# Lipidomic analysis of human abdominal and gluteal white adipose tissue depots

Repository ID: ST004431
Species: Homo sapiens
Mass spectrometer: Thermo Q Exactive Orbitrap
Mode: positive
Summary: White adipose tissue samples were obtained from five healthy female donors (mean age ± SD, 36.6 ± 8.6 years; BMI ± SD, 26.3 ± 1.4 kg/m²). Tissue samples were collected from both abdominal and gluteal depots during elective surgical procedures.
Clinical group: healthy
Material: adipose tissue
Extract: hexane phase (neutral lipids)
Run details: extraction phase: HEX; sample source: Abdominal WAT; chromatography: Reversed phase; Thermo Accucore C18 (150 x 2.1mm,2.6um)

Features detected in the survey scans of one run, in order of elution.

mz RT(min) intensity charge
469.295 7.38 1.8e5 -
376.379 7.38 1.7e5 -
359.353 7.38 1.6e5 -
615.488 7.38 8.6e4 -
740.640 7.38 7.8e4 -
520.334 7.38 7.2e4 -
414.431 7.42 3.1e5 1
496.510 7.42 7.8e4 -
476.309 7.42 6.9e4 -
915.706 7.47 7.7e5 1
306.852 7.47 1.8e5 -
603.536 7.47 6.9e4 -
417.378 7.47 6.4e4 -
332.280 7.47 6.4e4 -
448.392 7.51 1.2e6 1
431.353 7.51 1.1e6 -
290.867 7.51 1.2e5 -
427.379 7.56 3.5e5 -
444.406 7.56 2.0e5 -
472.437 7.56 1.6e5 -
556.365 7.56 1.4e5 1
411.173 7.56 8.3e4 -
561.320 7.56 7.8e4 -
696.579 7.56 7.0e4 -
736.611 7.56 6.4e4 -
322.187 7.56 6.2e4 -
261.222 7.56 5.9e4 -
425.364 7.60 3.7e5 1
470.421 7.60 1.6e5 -
492.443 7.60 1.1e5 -
281.212 7.60 7.6e4 -
506.422 7.65 1.5e6 1
449.354 7.65 1.4e6 -
915.669 7.65 7.7e5 -
307.191 7.65 6.0e5 -
265.217 7.65 9.7e4 -
966.798 7.65 8.9e4 -
302.233 7.65 7.2e4 -
929.685 7.69 1.7e5 -
908.792 7.69 6.0e4 -
372.137 7.73 1.2e5 -
499.320 7.78 8.3e5 1
508.427 7.78 8.9e4 -
504.321 7.82 5.6e4 -
540.427 7.87 4.7e5 1
433.366 7.87 3.5e5 -
411.384 7.87 2.1e5 -
352.358 7.87 1.4e5 -
299.222 7.87 8.4e4 -
666.454 7.87 6.0e4 -
636.558 7.91 8.2e4 -
739.629 7.91 8.1e4 -
372.067 7.91 7.5e4 -
477.098 7.91 7.3e4 -
545.383 7.91 6.7e4 -
796.739 7.91 6.7e4 -
354.895 7.91 6.5e4 -
836.735 7.91 6.1e4 -
490.403 7.96 3.8e5 1
445.369 8.00 3.0e5 1
530.443 8.00 3.0e5 1
558.474 8.00 9.8e4 -
544.423 8.00 7.5e4 -
554.419 8.00 6.6e4 -
920.828 8.00 6.0e4 -
355.285 8.04 8.1e5 1
694.461 8.04 5.6e5 -
850.253 8.04 3.8e5 -
851.253 8.04 3.3e5 1
513.389 8.04 8.3e4 -
594.447 8.04 7.4e4 -
257.191 8.04 6.8e4 -
911.660 8.04 6.2e4 -
419.353 8.09 3.5e5 -
546.489 8.09 1.8e5 -
328.257 8.09 9.7e4 -
374.064 8.09 6.9e4 -
516.467 8.09 6.7e4 -
371.328 8.09 5.7e4 -
391.830 8.13 6.2e4 -
470.352 8.13 6.0e4 -
626.217 8.18 1.6e6 1
467.318 8.18 4.0e5 1
445.336 8.18 1.6e5 -
371.102 8.18 8.8e4 -
458.349 8.18 7.1e4 -
514.878 8.18 6.3e4 -
497.362 8.22 2.7e5 1
513.336 8.22 7.9e4 -
475.380 8.31 2.3e5 -
447.384 8.31 1.8e5 -
520.437 8.31 1.3e5 -
375.845 8.31 7.5e4 -
576.467 8.35 4.3e5 1
569.365 8.35 2.9e5 1
598.446 8.35 7.4e4 -
369.264 8.35 6.5e4 -
746.565 8.35 6.1e4 -
550.420 8.35 6.0e4 -
261.093 8.35 5.9e4 -
450.348 8.40 7.7e5 1
428.366 8.40 5.0e5 -
427.358 8.40 3.1e5 -
564.431 8.40 2.9e5 1
466.322 8.40 1.6e5 -
585.360 8.40 9.5e4 -
363.229 8.40 6.1e4 -
933.777 8.44 9.9e5 1
569.386 8.44 3.2e5 1
978.835 8.44 2.7e5 -
592.462 8.44 8.2e4 -
359.205 8.49 8.7e4 -
443.833 8.49 5.8e4 -
656.583 8.49 5.8e4 -
598.507 8.49 5.3e4 -
426.843 8.53 8.9e4 -
261.222 8.53 6.0e4 -
402.359 8.53 5.4e4 -
395.332 8.58 6.1e5 1
494.567 8.58 2.1e5 1
948.788 8.58 1.3e5 -
627.541 8.58 8.6e4 -
429.261 8.58 5.6e4 -
1199.777 8.62 4.1e5 -
557.415 8.62 8.7e4 -
792.672 8.62 7.6e4 -
472.364 8.62 6.7e4 -
660.488 8.62 6.5e4 -
363.311 8.62 5.5e4 -
747.536 8.62 5.4e4 -
342.228 8.62 4.9e4 -
476.359 8.71 5.7e4 -
409.311 8.75 4.2e5 -
767.661 8.75 5.8e4 -
272.223 8.75 5.3e4 -
422.343 8.80 2.9e5 -
511.378 8.80 9.1e4 -
490.871 8.84 5.4e4 -
510.392 8.89 7.0e4 -
371.280 8.89 6.1e4 -
561.111 8.89 5.6e4 -
438.348 8.93 1.3e6 1
416.365 8.93 1.1e6 1
469.367 8.93 6.7e5 1
454.322 8.93 2.5e5 -
433.368 8.93 1.2e5 -
431.353 8.93 7.2e4 -
383.332 9.02 1.6e5 -
494.831 9.02 6.5e4 -
402.359 9.02 5.8e4 -
924.272 9.06 3.1e5 1
652.451 9.06 3.0e5 -
750.626 9.06 9.4e4 -
317.116 9.06 8.0e4 -
513.389 9.06 5.9e4 -
607.393 9.11 3.3e5 -
449.361 9.11 8.5e4 -
391.108 9.11 5.8e4 -
920.827 9.15 7.1e4 -
586.439 9.20 2.9e5 -
507.403 9.20 1.2e5 -
752.605 9.20 6.1e4 -
532.386 9.20 5.8e4 -
401.219 9.20 5.6e4 -
533.419 9.24 1.6e5 -
532.883 9.24 6.5e4 -
712.609 9.24 6.4e4 -
702.865 9.24 5.3e4 -
640.589 9.29 2.7e5 1
356.289 9.29 1.8e5 -
454.294 9.29 8.0e4 -
385.155 9.29 7.3e4 -
686.497 9.29 7.0e4 -
504.321 9.29 6.8e4 -
446.889 9.29 6.6e4 -
547.401 9.33 9.3e5 1
647.424 9.33 7.3e5 1
569.383 9.33 7.2e5 1
738.523 9.33 5.0e5 -
710.492 9.33 3.5e5 -
558.474 9.33 2.5e5 1
383.316 9.33 2.4e5 -
592.459 9.33 2.2e5 -
753.645 9.33 7.8e4 -
344.244 9.33 7.3e4 -
414.869 9.33 7.2e4 -
417.347 9.33 7.1e4 -
780.672 9.33 6.4e4 -
700.236 9.37 1.5e6 1
585.357 9.37 1.5e5 -
337.236 9.37 6.7e4 -
479.263 9.37 6.5e4 -
736.610 9.37 5.8e4 -
306.243 9.37 5.8e4 -
525.394 9.37 5.3e4 -
559.435 9.42 3.9e5 -
319.285 9.42 7.3e4 -
582.511 9.42 7.1e4 -
536.167 9.46 1.2e6 1
554.479 9.46 5.4e5 1
485.361 9.46 3.9e5 1
277.129 9.46 1.1e5 -
337.274 9.46 7.8e4 -
363.229 9.46 7.4e4 -
674.413 9.46 7.1e4 -
917.801 9.46 5.5e4 -
468.338 9.51 1.7e6 1
493.390 9.51 3.4e5 -
314.147 9.51 1.3e5 -
328.082 9.51 1.3e5 -
501.335 9.51 1.2e5 -
463.378 9.51 9.4e4 -
257.191 9.51 9.4e4 -
503.412 9.51 8.7e4 -
341.233 9.51 8.2e4 -
862.788 9.51 7.7e4 -
259.191 9.51 7.6e4 -
530.443 9.51 7.4e4 -
267.232 9.51 7.4e4 -
878.748 9.51 6.2e4 -
371.328 9.51 6.0e4 -
607.393 9.55 1.0e6 -
624.419 9.55 5.4e5 -
535.401 9.55 1.9e5 -
894.809 9.55 8.2e4 -
497.425 9.55 5.1e4 -
652.450 9.60 4.2e5 -
629.374 9.60 2.8e5 -
918.813 9.60 1.5e5 -
289.274 9.60 6.8e4 -
416.375 9.64 1.9e5 -
257.100 9.64 7.1e4 -
383.331 9.64 6.8e4 -
433.366 9.64 6.7e4 -
474.344 9.64 6.5e4 -
780.636 9.64 6.0e4 -
439.873 9.64 5.7e4 -
460.335 9.68 4.2e5 -
461.342 9.68 2.5e5 -
411.363 9.68 1.5e5 -
462.345 9.68 1.4e5 -
624.522 9.68 1.1e5 -
652.553 9.68 8.6e4 -
279.181 9.68 7.4e4 -
702.865 9.68 7.1e4 -
642.474 9.68 6.9e4 -
513.420 9.68 6.6e4 -
726.025 9.68 6.1e4 -
532.883 9.68 5.9e4 -
562.484 9.77 1.0e5 -
570.476 9.77 8.2e4 -
598.507 9.77 7.6e4 -
457.273 9.77 6.5e4 -
477.098 9.77 6.2e4 -
712.610 9.77 5.8e4 -
539.409 9.82 2.6e5 1
455.315 9.82 8.0e4 -
483.844 9.82 7.0e4 -
295.191 9.82 6.2e4 -
328.257 9.82 5.7e4 -
580.495 9.86 1.7e5 -
606.511 9.86 1.6e5 -
780.672 9.86 5.9e4 -
555.383 9.86 5.4e4 -
272.223 9.86 5.4e4 -
472.364 9.90 5.3e4 -
522.599 9.95 2.6e5 1
647.424 9.95 1.5e5 1
596.489 9.95 1.4e5 -
601.443 9.95 1.3e5 -
454.294 9.95 6.3e4 -
767.661 9.95 6.2e4 -
302.233 9.95 5.7e4 -
906.848 9.95 5.6e4 -
346.881 9.95 5.5e4 -
573.851 9.99 1.1e5 -
758.572 9.99 7.9e4 -
349.061 9.99 7.3e4 -
269.175 9.99 6.4e4 -
505.893 9.99 6.2e4 -
393.299 10.04 4.9e5 -
519.440 10.04 1.8e5 1
552.434 10.04 1.4e5 -
302.145 10.04 1.3e5 -
251.001 10.04 7.2e4 -
374.064 10.04 6.6e4 -
371.280 10.04 6.5e4 -
414.869 10.04 6.3e4 -
469.330 10.08 1.5e5 -
478.845 10.08 7.6e4 -
417.347 10.08 6.7e4 -
342.869 10.08 6.3e4 -
644.494 10.08 5.7e4 -
270.280 10.12 1.0e5 -
317.116 10.12 7.1e4 -
458.349 10.12 6.6e4 -
351.100 10.17 1.9e5 -
335.126 10.21 5.0e5 1
531.487 10.21 2.4e5 -
569.401 10.21 7.1e4 -
337.236 10.21 6.6e4 -
391.108 10.21 6.2e4 -
692.836 10.21 6.0e4 -
301.142 10.26 6.4e5 -
509.506 10.26 4.8e5 1
554.428 10.26 1.4e5 -
372.067 10.26 7.8e4 -
412.854 10.26 7.1e4 -
494.831 10.26 5.5e4 -
521.319 10.30 5.6e5 1
261.112 10.30 7.8e4 -
622.506 10.35 1.6e5 -
369.889 10.35 1.4e5 -
497.458 10.35 1.2e5 -
736.610 10.35 1.2e5 -
365.278 10.35 1.1e5 -
436.872 10.35 1.1e5 -
494.355 10.35 7.7e4 -
411.120 10.35 7.5e4 -
371.328 10.35 7.0e4 -
255.196 10.35 6.6e4 -
369.352 10.40 1.6e6 1
518.458 10.40 9.4e5 1
473.400 10.40 9.1e5 1
357.148 10.40 8.6e5 1
531.442 10.40 6.6e5 1
371.163 10.40 6.5e5 1
672.544 10.40 4.1e5 1
580.495 10.40 3.1e5 -
343.132 10.40 3.1e5 -
385.179 10.40 2.9e5 -
585.451 10.40 1.9e5 -
642.532 10.40 1.9e5 -
511.356 10.40 1.2e5 -
544.422 10.40 1.1e5 -
415.107 10.40 1.1e5 -
477.098 10.40 1.1e5 -
556.531 10.40 1.0e5 -
950.804 10.40 1.0e5 -
259.133 10.40 9.5e4 -
504.443 10.40 9.0e4 -
456.142 10.40 8.9e4 -
386.379 10.40 8.7e4 -
464.896 10.40 8.6e4 -
491.114 10.40 8.5e4 -
546.464 10.40 8.4e4 -
429.123 10.40 7.9e4 -
354.895 10.40 7.7e4 -
314.278 10.40 6.1e4 -
272.223 10.40 6.0e4 -
780.637 10.44 4.7e5 1
524.505 10.44 3.2e5 -
662.502 10.44 2.8e5 -
546.488 10.44 2.5e5 -
632.528 10.44 2.1e5 -
696.579 10.44 1.1e5 -
634.878 10.44 1.1e5 -
906.777 10.44 1.0e5 -
668.547 10.44 9.4e4 -
907.780 10.44 9.3e4 1
659.289 10.44 8.8e4 -
294.241 10.44 8.4e4 -
651.868 10.44 8.4e4 -
955.759 10.44 7.8e4 -
363.294 10.44 6.9e4 -
447.384 10.48 3.2e5 -
554.516 10.48 3.2e5 -
576.498 10.48 3.1e5 -
300.896 10.48 2.5e5 -
533.455 10.48 2.2e5 -
536.505 10.48 1.8e5 -
528.500 10.48 1.5e5 -
511.474 10.48 1.4e5 -
410.857 10.48 1.0e5 -
904.763 10.48 8.6e4 -
611.546 10.48 7.6e4 -
429.262 10.48 7.1e4 -
561.450 10.53 1.7e6 1
774.253 10.53 1.3e6 1
556.494 10.53 1.3e6 1
577.445 10.53 9.6e5 -
535.434 10.53 3.1e5 -
724.610 10.53 1.2e5 -
505.353 10.53 9.3e4 -
257.137 10.53 8.9e4 -
304.155 10.57 1.5e5 -
824.769 10.57 1.3e5 -
328.358 10.57 8.0e4 -
476.309 10.57 7.8e4 -
736.543 10.62 1.7e6 1
607.392 10.62 1.7e6 1
753.424 10.62 1.5e6 1
722.530 10.62 1.4e6 -
752.538 10.62 1.2e6 1
721.508 10.62 9.6e5 -
731.492 10.62 9.4e5 1
745.492 10.62 8.2e5 1
770.416 10.62 5.9e5 1
821.410 10.62 5.3e5 -
743.392 10.62 4.4e5 -
